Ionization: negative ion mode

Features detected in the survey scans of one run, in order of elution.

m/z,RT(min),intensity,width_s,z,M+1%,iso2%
901.270,4.23,9.1e0,3,-,-,-
431.205,4.24,2.1e1,4,-,-,-
389.127,4.24,4.5e1,8,-,-,-
797.293,4.24,4.2e1,4,1,29,-
879.318,4.24,5.7e0,5,-,-,-
1075.420,4.25,2.0e1,5,-,-,-
778.269,4.25,1.3e1,3,-,-,-
843.323,4.25,1.2e1,5,-,-,-
519.168,4.25,8.1e0,3,-,-,-
662.208,4.26,4.4e1,6,-,-,-
115.920,4.26,1.3e1,5,-,-,-
137.009,4.27,4.3e1,11,-,-,-
661.120,4.28,1.5e1,4,-,-,-
778.256,4.28,1.4e1,3,-,-,-
101.026,4.29,4.8e1,3,-,-,-
277.132,4.29,1.9e1,3,-,-,-
113.023,4.29,1.8e1,3,-,-,-
162.985,4.29,6.1e0,3,-,-,-
391.085,4.30,2.2e1,4,-,-,-
337.058,4.30,2.0e1,2,-,-,-
786.229,4.30,2.9e1,5,-,-,-
530.130,4.31,1.3e1,3,-,-,-
729.224,4.31,9.1e0,3,-,-,-
564.087,4.33,2.9e1,3,-,-,-
1362.420,4.33,6.0e0,3,-,-,-
178.975,4.33,5.1e0,4,-,-,-
118.997,4.33,4.4e0,6,-,-,-
518.177,4.35,1.9e1,3,-,-,-
975.346,4.35,1.0e1,6,-,-,-
852.145,4.36,4.7e1,4,-,-,-
115.919,4.37,8.9e0,5,-,-,-
431.196,4.38,2.4e1,4,-,-,-
563.151,4.38,9.8e0,4,-,-,-
762.250,4.38,5.1e0,4,-,-,-
710.128,4.38,4.1e0,4,-,-,-
480.098,4.39,4.6e1,2,-,-,-
530.109,4.39,4.4e1,4,-,-,-
611.204,4.39,2.1e1,4,-,-,-
608.065,4.39,1.6e1,5,-,-,-
1075.399,4.40,8.1e0,3,-,-,-
358.030,4.40,7.1e0,3,-,-,-
751.114,4.41,7.1e0,5,-,-,-
159.894,4.41,5.1e0,5,-,-,-
593.142,4.42,2.3e1,5,-,-,-
115.923,4.43,1.9e1,8,-,-,-
419.139,4.44,4.3e1,4,-,-,-
223.063,4.44,1.7e1,6,-,-,-
768.176,4.44,1.4e1,4,-,-,-
777.272,4.45,4.7e1,3,-,-,-
146.940,4.45,1.4e1,5,-,-,-
631.247,4.46,1.3e1,4,-,-,-
943.364,4.46,1.3e1,3,-,-,-
102.950,4.46,2.5e1,10,-,-,-
117.930,4.46,1.5e1,5,-,-,-
101.941,4.46,8.1e0,8,-,-,-
118.992,4.46,6.1e0,4,-,-,-
137.010,4.47,3.8e1,19,-,-,-
850.238,4.47,2.6e1,3,-,-,-
633.263,4.47,2.4e1,3,-,-,-
851.252,4.47,2.1e1,4,-,-,-
100.934,4.47,1.2e1,7,-,-,-
866.231,4.47,1.1e1,4,-,-,-
617.261,4.48,4.6e1,4,-,-,-
510.203,4.48,1.7e1,3,-,-,-
973.357,4.48,1.2e1,5,-,-,-
692.906,4.51,1.7e1,3,-,-,-
1014.057,4.52,3.3e1,3,-,-,-
445.043,4.52,2.1e1,5,-,-,-
560.027,4.52,1.7e1,3,-,-,-
571.990,4.52,2.7e1,4,-,-,-
580.989,4.52,2.6e1,4,-,-,-
152.897,4.52,2.3e1,5,-,-,-
511.060,4.53,4.1e1,6,-,-,-
532.978,4.53,3.1e1,4,-,-,-
223.099,4.53,2.9e1,2,-,-,-
600.108,4.53,1.2e1,3,-,-,-
466.077,4.54,2.6e1,4,-,-,-
893.254,4.55,1.1e1,5,-,-,-
433.200,4.56,3.1e1,4,-,-,-
522.073,4.56,1.2e1,4,-,-,-
533.130,4.56,7.0e0,4,-,-,-
581.184,4.57,4.4e1,5,-,-,-
473.164,4.57,2.9e1,5,-,-,-
825.295,4.57,2.8e1,3,-,-,-
492.108,4.57,1.3e1,3,-,-,-
582.197,4.57,1.1e1,4,-,-,-
493.118,4.57,1.0e1,5,-,-,-
769.244,4.58,5.1e0,3,-,-,-
723.212,4.59,3.0e1,3,-,-,-
414.091,4.59,1.9e1,4,-,-,-
290.142,4.59,9.1e0,4,-,-,-
640.159,4.60,3.8e1,3,-,-,-
777.252,4.60,2.3e1,6,-,-,-
674.074,4.61,2.3e1,3,-,-,-
481.063,4.61,2.1e1,3,-,-,-
863.288,4.61,6.2e0,5,-,-,-
178.978,4.61,6.1e0,3,-,-,-
431.109,4.62,3.5e1,2,-,-,-
821.999,4.62,2.5e1,3,-,-,-
657.069,4.62,9.1e0,5,-,-,-
637.116,4.62,7.8e0,3,-,-,-
919.130,4.62,6.6e0,3,-,-,-
861.315,4.63,2.6e1,3,-,-,-
633.271,4.63,2.0e1,6,-,-,-
963.289,4.63,1.1e1,3,-,-,-
656.198,4.63,1.4e1,4,-,-,-
729.019,4.63,1.4e1,3,-,-,-
1007.360,4.63,1.3e1,4,-,-,-
975.382,4.64,4.6e1,3,-,-,-
907.334,4.64,4.3e1,4,-,-,-
975.365,4.65,3.6e1,6,-,-,-
428.192,4.66,1.1e1,5,-,-,-
754.228,4.67,1.4e1,6,-,-,-
146.944,4.67,1.3e1,5,-,-,-
656.211,4.68,1.4e1,4,-,-,-
721.024,4.68,7.1e0,3,-,-,-
718.267,4.68,2.9e1,5,-,-,-
778.288,4.68,8.1e0,8,-,-,-
103.920,4.70,1.6e1,8,-,-,-
834.237,4.70,1.0e1,5,-,-,-
419.138,4.71,1.6e1,4,-,-,-
777.268,4.71,1.4e1,3,-,-,-
668.189,4.72,2.6e1,3,-,-,-
771.225,4.73,3.2e1,3,-,-,-
369.033,4.73,2.7e1,3,-,-,-
115.922,4.73,1.9e1,10,-,-,-
183.017,4.73,1.3e1,6,-,-,-
134.992,4.74,7.1e0,5,-,-,-
570.947,4.74,1.0e1,3,-,-,-
161.049,4.75,1.4e1,4,-,-,-
218.873,4.75,9.2e0,3,-,-,-
578.142,4.76,1.4e1,2,-,-,-
839.243,4.76,6.5e0,4,-,-,-
115.922,4.77,1.9e1,10,-,-,-
965.335,4.78,7.1e0,4,-,-,-
534.181,4.79,4.8e1,5,1,48,-
595.218,4.79,2.3e1,3,-,-,-
560.067,4.79,3.8e1,3,-,-,-
661.999,4.79,2.7e1,4,-,-,-
433.216,4.79,1.5e1,4,-,-,-
101.022,4.79,1.0e1,4,-,-,-
173.875,4.79,8.1e0,3,-,-,-
542.001,4.80,4.2e1,2,-,-,-
371.114,4.80,3.8e1,4,-,-,-
564.067,4.80,3.6e1,4,-,-,-
604.058,4.80,3.2e1,5,-,-,-
544.008,4.80,2.5e1,3,-,-,-
225.059,4.80,2.4e1,3,-,-,-
1017.369,4.80,6.1e0,4,-,-,-
605.055,4.81,2.2e1,7,-,-,-
160.043,4.81,4.1e0,6,-,-,-
1376.362,4.82,1.6e1,3,-,-,-
587.996,4.82,1.6e1,5,-,-,-
785.204,4.84,5.1e0,3,-,-,-
178.975,4.85,7.5e0,6,-,-,-
307.168,4.85,2.5e1,4,-,-,-
103.919,4.85,8.4e0,4,-,-,-
981.338,4.86,2.3e1,3,-,-,-
565.195,4.87,3.9e1,4,-,-,-
487.975,4.87,1.3e1,5,-,-,-
306.084,4.87,1.2e1,5,-,-,-
833.005,4.88,2.8e1,7,-,-,-
485.995,4.88,2.1e1,7,-,-,-
742.072,4.89,3.4e1,6,-,-,-
465.932,4.89,3.2e1,5,-,-,-
489.952,4.89,1.7e1,4,-,-,-
696.161,4.90,3.7e1,6,-,-,-
805.040,4.90,2.5e1,3,-,-,-
135.048,4.90,2.0e1,2,-,-,-
905.272,4.90,1.9e1,4,-,-,-
1020.257,4.90,1.8e1,4,-,-,-
1155.080,4.90,1.5e1,4,-,-,-
610.972,4.90,7.9e0,4,-,-,-
1017.228,4.90,4.8e1,2,-,-,-
1042.196,4.90,4.4e1,4,-,-,-
1465.141,4.90,4.1e1,3,1,139,110
341.093,4.90,3.9e1,7,-,-,-
1807.239,4.90,3.4e1,3,-,-,-
1355.297,4.90,2.8e1,3,-,-,-
651.180,4.90,2.5e1,5,-,-,-
116.007,4.90,1.9e1,5,-,-,-
1147.379,4.90,1.9e1,5,-,-,-
1810.235,4.90,1.9e1,3,-,-,-
585.125,4.90,1.8e1,5,-,-,-
121.031,4.90,1.6e1,4,-,-,-
780.057,4.91,3.8e1,4,-,-,-
764.062,4.91,3.7e1,9,-,-,-
151.041,4.91,3.2e1,3,-,-,-
447.122,4.91,3.1e1,4,-,-,-
849.006,4.91,3.0e1,5,-,-,-
504.151,4.91,2.4e1,2,-,-,-
620.167,4.91,1.9e1,4,-,-,-
183.022,4.91,1.4e1,5,-,-,-
117.928,4.91,1.3e1,5,-,-,-
837.012,4.91,1.1e1,3,-,-,-
343.107,4.91,1.0e1,4,-,-,-
1126.061,4.92,4.8e1,4,1,85,-
134.022,4.92,4.1e1,3,-,-,-
823.304,4.92,3.9e1,4,-,-,-
207.030,4.92,3.4e1,4,-,-,-
351.016,4.92,3.0e1,4,-,-,-
203.074,4.92,2.9e1,6,-,-,-
719.237,4.92,2.0e1,6,-,-,-
463.121,4.92,1.6e1,5,-,-,-
403.132,4.92,1.3e1,5,-,-,-
777.058,4.93,4.3e1,7,-,-,-
778.069,4.93,3.5e1,5,-,-,-
446.126,4.93,3.2e1,7,-,-,-
769.052,4.93,2.5e1,5,-,-,-
767.028,4.93,1.6e1,4,-,-,-
482.002,4.94,3.1e1,5,-,-,-
710.136,4.94,2.0e1,4,-,-,-
519.152,4.94,1.4e1,6,-,-,-
753.056,4.94,1.1e1,4,-,-,-
847.004,4.94,1.0e1,2,-,-,-
760.046,4.95,2.1e1,8,-,-,-
485.987,4.95,1.4e1,5,-,-,-
554.925,4.96,1.6e1,3,-,-,-
577.146,4.96,1.6e1,5,-,-,-
759.051,4.96,9.6e0,4,-,-,-
187.942,4.97,4.6e1,3,-,-,-
699.122,4.97,3.0e1,5,-,-,-
770.048,4.97,2.9e1,6,-,-,-
804.002,4.97,2.0e1,3,-,-,-
423.009,4.98,4.5e1,7,-,-,-
231.934,4.98,3.9e1,5,-,-,-
1072.157,4.98,3.7e1,4,-,-,-
465.939,4.98,3.2e1,5,-,-,-
748.056,4.98,2.7e1,3,-,-,-
814.993,4.98,2.5e1,4,-,-,-
719.094,4.98,2.4e1,3,-,-,-
786.979,4.98,2.4e1,3,-,-,-
1130.061,4.98,2.1e1,3,-,-,-
755.046,4.98,1.7e1,5,-,-,-
153.059,4.98,1.2e1,6,-,-,-
205.048,4.98,8.1e0,6,-,-,-
143.951,4.99,4.0e1,4,-,-,-
617.057,4.99,3.3e1,10,-,-,-
1075.146,4.99,3.2e1,3,-,-,-
349.008,4.99,2.7e1,5,-,-,-
1124.060,4.99,2.6e1,3,-,-,-
342.108,4.99,2.4e1,3,-,-,-
206.100,4.99,1.8e1,3,-,-,-
238.048,4.99,1.3e1,3,-,-,-
762.059,4.99,9.1e0,3,-,-,-
394.002,5.00,1.8e1,9,-,-,-
1042.218,5.00,1.3e1,4,-,-,-
423.995,5.00,1.1e1,5,-,-,-
784.155,5.00,1.0e1,4,-,-,-
803.000,5.01,3.9e1,4,-,-,-
772.067,5.01,1.9e1,4,-,-,-
799.008,5.01,1.8e1,5,-,-,-
766.010,5.01,1.6e1,3,-,-,-
465.014,5.01,1.1e1,3,-,-,-
387.153,5.01,1.0e1,3,-,-,-
469.211,5.01,2.0e1,4,-,-,-
494.080,5.02,4.6e1,3,-,-,-
137.010,5.02,3.4e1,18,-,-,-
554.912,5.02,2.1e1,6,-,-,-
856.279,5.05,8.2e0,3,-,-,-
951.281,5.07,2.6e1,3,-,-,-
845.247,5.07,2.2e1,4,-,-,-
183.016,5.07,1.3e1,8,-,-,-
164.048,5.07,3.8e1,6,-,-,-
618.103,5.07,3.3e1,4,-,-,-
795.270,5.08,2.4e1,3,-,-,-
417.157,5.09,2.0e1,3,-,-,-
597.068,5.10,9.1e0,6,-,-,-
193.048,5.11,8.1e0,5,-,-,-
532.089,5.12,1.9e1,4,-,-,-
1133.415,5.12,7.1e0,6,-,-,-
162.980,5.12,7.1e0,6,-,-,-
657.116,5.13,2.3e1,5,-,-,-
137.008,5.14,3.9e1,9,-,-,-
514.120,5.14,2.6e1,4,1,38,-
351.157,5.14,1.2e1,6,-,-,-
676.139,5.14,7.1e0,6,-,-,-
708.120,5.14,5.1e0,5,-,-,-
512.154,5.15,7.1e0,2,-,-,-
820.244,5.16,1.4e1,6,-,-,-
137.011,5.18,3.7e1,15,-,-,-
535.319,5.18,2.9e1,11,-,-,-
805.299,5.18,1.0e1,5,-,-,-
439.163,5.18,3.2e1,4,-,-,-
533.170,5.19,3.0e1,5,-,-,-
701.104,5.19,7.1e0,7,-,-,-
102.947,5.20,2.0e1,7,-,-,-
435.051,5.20,1.0e1,3,-,-,-
733.056,5.21,8.1e0,4,-,-,-
491.160,5.22,7.1e0,6,-,-,-
262.863,5.22,5.6e0,5,-,-,-
103.919,5.23,1.1e1,8,-,-,-
583.206,5.23,1.0e1,3,-,-,-
445.104,5.23,9.2e0,3,-,-,-
146.942,5.24,1.8e1,5,-,-,-
112.984,5.24,6.1e0,4,-,-,-
133.016,5.25,2.9e1,12,-,-,-
537.334,5.25,1.8e1,4,-,-,-
121.029,5.26,4.5e1,4,-,-,-
753.222,5.27,2.8e1,4,1,54,-
776.251,5.27,2.4e1,5,-,-,-
808.333,5.27,1.2e1,5,-,-,-
533.028,5.28,2.3e1,4,-,-,-
730.042,5.28,2.1e1,4,-,-,-
763.299,5.28,2.0e1,3,-,-,-
207.030,5.28,1.9e1,3,-,-,-
414.095,5.28,1.8e1,6,-,-,-
532.065,5.28,1.6e1,4,-,-,-
665.136,5.28,1.2e1,5,-,-,-
578.027,5.28,1.0e1,5,-,-,-
563.012,5.28,3.3e1,5,-,-,-
515.011,5.28,1.6e1,4,-,-,-
119.050,5.28,9.1e0,3,-,-,-
577.010,5.29,3.4e1,5,-,-,-
807.317,5.29,2.6e1,4,-,-,-
515.001,5.29,1.4e1,5,-,-,-
579.013,5.30,9.1e0,3,-,-,-
815.232,5.31,6.9e0,4,-,-,-
631.224,5.32,6.1e0,3,-,-,-
427.105,5.33,2.0e1,3,-,-,-
941.342,5.34,7.1e0,3,-,-,-
183.021,5.34,1.1e1,3,-,-,-
875.277,5.35,3.3e1,4,-,-,-
869.317,5.35,2.1e1,5,-,-,-
401.111,5.35,1.2e1,3,-,-,-
1123.353,5.36,5.1e0,7,-,-,-
514.112,5.37,1.7e1,3,-,-,-
162.985,5.37,1.0e1,9,-,-,-
145.930,5.37,1.0e1,5,-,-,-
189.028,5.38,7.2e0,5,-,-,-
102.950,5.39,3.0e1,10,-,-,-
178.983,5.39,9.1e0,5,-,-,-
179.107,5.39,3.2e1,3,-,-,-
757.245,5.39,3.2e1,4,-,-,-
678.136,5.39,2.8e1,10,-,-,-
799.217,5.39,1.7e1,2,-,-,-
100.932,5.39,1.2e1,9,-,-,-
101.939,5.39,7.1e0,6,-,-,-
840.308,5.40,6.1e0,4,-,-,-
679.154,5.41,1.7e1,5,-,-,-
693.106,5.43,3.8e1,3,-,-,-
590.175,5.43,1.7e1,5,-,-,-
183.016,5.43,1.3e1,12,-,-,-
606.179,5.43,5.1e0,6,-,-,-
115.923,5.44,2.2e1,16,-,-,-
206.972,5.44,1.5e1,7,-,-,-
427.099,5.44,1.4e1,3,-,-,-
743.058,5.44,1.3e1,3,-,-,-
349.093,5.44,1.3e1,3,-,-,-
162.990,5.44,6.1e0,4,-,-,-
837.038,5.45,8.9e0,4,-,-,-
573.167,5.45,2.0e1,3,-,-,-
134.992,5.45,1.1e1,5,-,-,-
657.091,5.45,1.1e1,4,-,-,-
517.147,5.45,8.1e0,6,-,-,-
574.182,5.45,7.1e0,2,-,-,-
987.343,5.45,5.1e0,5,-,-,-
717.092,5.46,1.6e1,4,-,-,-
760.263,5.46,1.3e1,3,-,-,-
178.979,5.46,1.2e1,5,-,-,-
823.314,5.46,1.0e1,5,-,-,-
164.047,5.46,6.1e0,5,-,-,-
683.393,5.47,2.0e1,7,-,-,-
190.922,5.47,1.0e1,5,-,-,-
706.113,5.47,5.1e0,4,-,-,-
682.388,5.48,2.2e1,6,-,-,-
679.153,5.49,1.3e1,4,-,-,-
825.319,5.50,2.2e1,3,-,-,-
659.306,5.50,5.1e0,5,-,-,-
790.246,5.51,2.2e1,4,-,-,-
501.162,5.52,2.7e1,7,-,-,-
125.091,5.52,7.1e0,4,-,-,-
187.101,5.53,1.6e1,3,-,-,-
543.194,5.53,1.4e1,5,-,-,-
535.314,5.54,2.8e1,10,-,-,-
825.335,5.54,1.6e1,3,-,-,-
805.295,5.54,1.0e1,7,-,-,-
134.989,5.54,9.1e0,5,-,-,-
162.892,5.54,5.1e0,3,-,-,-
691.088,5.55,1.9e1,4,-,-,-
853.305,5.55,1.2e1,5,-,-,-
117.929,5.56,1.4e1,11,-,-,-
682.375,5.56,1.3e1,3,-,-,-
145.928,5.56,1.1e1,8,-,-,-
439.063,5.56,3.0e0,3,-,-,-
100.933,5.56,1.5e1,9,-,-,-
133.015,5.56,1.0e1,6,-,-,-
173.877,5.56,7.6e0,6,-,-,-
743.253,5.56,5.1e0,6,-,-,-
102.948,5.57,2.4e1,9,-,-,-
543.162,5.57,1.3e1,6,-,-,-
725.375,5.57,1.0e1,7,-,-,-
490.096,5.58,3.4e1,4,-,-,-
757.238,5.59,3.1e1,7,-,-,-
162.985,5.59,1.0e1,3,-,-,-
641.210,5.60,4.4e0,5,-,-,-
134.985,5.61,1.2e1,5,-,-,-
117.933,5.61,1.3e1,6,-,-,-
623.332,5.61,3.0e0,4,-,-,-
819.232,5.62,2.2e1,3,-,-,-
